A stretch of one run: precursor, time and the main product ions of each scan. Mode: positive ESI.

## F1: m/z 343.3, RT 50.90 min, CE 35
mz | Abund
:-: | :-:
247.2 | 4
301.7 | 4
307.2 | 5
325.2 | 100
325.9 | 4

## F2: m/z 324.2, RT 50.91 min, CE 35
mz | Abund
:-: | :-:
212.0 | 3
268.1 | 100

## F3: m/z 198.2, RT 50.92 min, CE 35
mz | Abund
:-: | :-:
68.9 | 41
80.9 | 55
82.9 | 100
92.9 | 46
95.0 | 49
96.8 | 98
106.9 | 50
111.0 | 35
114.0 | 31
121.0 | 49

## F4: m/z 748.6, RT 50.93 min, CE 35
mz | Abund
:-: | :-:
450.3 | 21
485.6 | 45
616.1 | 31
674.7 | 27
690.0 | 33
712.2 | 31
713.3 | 29
730.5 | 100
748.6 | 49

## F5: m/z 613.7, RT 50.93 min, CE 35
mz | Abund
:-: | :-:
306.7 | 86
307.5 | 93
309.4 | 74
347.5 | 61
349.7 | 63
415.2 | 100
595.9 | 69
597.4 | 86
604.6 | 88
613.7 | 85

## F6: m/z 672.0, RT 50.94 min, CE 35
mz | Abund
:-: | :-:
263.2 | 30
308.7 | 65
513.2 | 30
543.5 | 100
568.5 | 92
576.2 | 29
628.4 | 28
654.0 | 73
654.8 | 55
671.7 | 56

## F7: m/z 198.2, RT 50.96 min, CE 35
mz | Abund
:-: | :-:
68.9 | 50
80.9 | 51
82.9 | 100
92.9 | 53
94.9 | 44
96.9 | 95
106.9 | 63
110.8 | 42
120.9 | 59
128.0 | 38

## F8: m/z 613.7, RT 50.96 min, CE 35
mz | Abund
:-: | :-:
220.9 | 23
305.7 | 49
307.4 | 100
452.1 | 19
577.9 | 23
592.0 | 30
592.8 | 34
595.2 | 70
596.2 | 38
613.5 | 27

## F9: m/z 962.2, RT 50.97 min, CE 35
mz | Abund
:-: | :-:
619.2 | 44
908.9 | 76
918.7 | 25
925.6 | 40
931.4 | 100

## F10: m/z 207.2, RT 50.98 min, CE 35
mz | Abund
:-: | :-:
88.9 | 21
132.9 | 52
145.0 | 34
148.9 | 4
150.9 | 100
164.9 | 5
165.8 | 5
179.1 | 5
189.2 | 15

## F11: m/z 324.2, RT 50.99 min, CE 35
mz | Abund
:-: | :-:
268.1 | 100

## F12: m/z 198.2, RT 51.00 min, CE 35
mz | Abund
:-: | :-:
68.8 | 56
80.9 | 48
82.9 | 100
92.9 | 46
94.9 | 45
96.9 | 90
107.0 | 63
110.9 | 39
113.9 | 36
120.9 | 62

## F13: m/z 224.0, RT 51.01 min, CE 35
mz | Abund
:-: | :-:
182.8 | 100
200.8 | 4
206.1 | 4
207.1 | 11
208.0 | 7

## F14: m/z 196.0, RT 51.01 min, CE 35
mz | Abund
:-: | :-:
89.0 | 7
134.0 | 10
137.8 | 37
138.9 | 46
151.9 | 13
154.8 | 100
167.9 | 11
175.2 | 15
177.9 | 25
184.2 | 23

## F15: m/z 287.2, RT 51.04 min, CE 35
mz | Abund
:-: | :-:
149.1 | 12
161.1 | 10
177.0 | 12
185.1 | 9
217.1 | 14
231.2 | 14
240.9 | 18
246.0 | 60
251.2 | 9
269.1 | 100

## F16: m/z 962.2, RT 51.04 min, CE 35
mz | Abund
:-: | :-:
852.7 | 58
917.8 | 18
930.0 | 100
961.8 | 50

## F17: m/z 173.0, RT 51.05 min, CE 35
mz | Abund
:-: | :-:
131.8 | 100

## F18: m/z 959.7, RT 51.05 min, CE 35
mz | Abund
:-: | :-:
569.0 | 38
833.7 | 100
862.9 | 76
899.9 | 38
928.8 | 61
940.5 | 60
959.8 | 38

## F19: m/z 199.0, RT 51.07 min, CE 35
mz | Abund
:-: | :-:
68.9 | 57
82.9 | 96
92.8 | 58
94.9 | 50
96.9 | 95
106.8 | 67
111.0 | 74
121.0 | 56
157.9 | 100
181.1 | 49

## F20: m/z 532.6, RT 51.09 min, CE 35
mz | Abund
:-: | :-:
248.5 | 8
282.4 | 100
283.4 | 15
307.7 | 5
382.9 | 5
397.4 | 8
400.4 | 10
471.1 | 5
515.2 | 33
532.6 | 20

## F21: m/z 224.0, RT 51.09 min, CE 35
mz | Abund
:-: | :-:
182.9 | 100
200.9 | 8
206.1 | 8
207.1 | 7
208.0 | 7

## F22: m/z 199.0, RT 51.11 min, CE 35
mz | Abund
:-: | :-:
80.9 | 29
82.9 | 66
92.8 | 33
94.9 | 34
96.9 | 67
107.0 | 47
111.0 | 41
121.1 | 30
158.0 | 100
181.1 | 37

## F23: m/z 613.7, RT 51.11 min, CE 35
mz | Abund
:-: | :-:
305.4 | 67
306.4 | 44
307.4 | 100
333.5 | 33
455.1 | 71
490.6 | 37
516.9 | 41
572.8 | 44
595.7 | 35
596.5 | 39

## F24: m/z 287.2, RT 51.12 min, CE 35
mz | Abund
:-: | :-:
149.0 | 23
175.1 | 10
188.9 | 9
213.0 | 10
225.1 | 12
246.0 | 40
251.1 | 14
255.0 | 15
257.1 | 12
269.1 | 100

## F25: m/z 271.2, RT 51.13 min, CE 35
mz | Abund
:-: | :-:
120.9 | 7
146.9 | 19
171.0 | 9
197.0 | 13
211.2 | 8
215.4 | 9
225.0 | 8
229.1 | 29
230.1 | 12
253.2 | 100

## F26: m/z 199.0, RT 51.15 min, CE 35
mz | Abund
:-: | :-:
68.9 | 53
80.9 | 53
82.9 | 80
92.9 | 41
94.8 | 36
97.0 | 76
110.9 | 53
121.0 | 53
157.9 | 100
181.1 | 65

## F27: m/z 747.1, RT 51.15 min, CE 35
mz | Abund
:-: | :-:
455.2 | 33
485.1 | 15
596.8 | 18
682.0 | 50
701.6 | 20
709.6 | 22
728.4 | 28
731.2 | 23
736.9 | 36
747.0 | 100

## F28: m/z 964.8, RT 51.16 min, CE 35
mz | Abund
:-: | :-:
576.2 | 17
928.7 | 16
944.6 | 100

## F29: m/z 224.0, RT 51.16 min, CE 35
mz | Abund
:-: | :-:
182.8 | 100
200.8 | 10
207.0 | 12
208.0 | 8

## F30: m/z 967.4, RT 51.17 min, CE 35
mz | Abund
:-: | :-:
488.6 | 93
684.9 | 93
783.9 | 77
892.6 | 29
921.8 | 100

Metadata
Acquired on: LTQ-FT (Thermo Fisher Scientific)
Sample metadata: a blank or control run
Project: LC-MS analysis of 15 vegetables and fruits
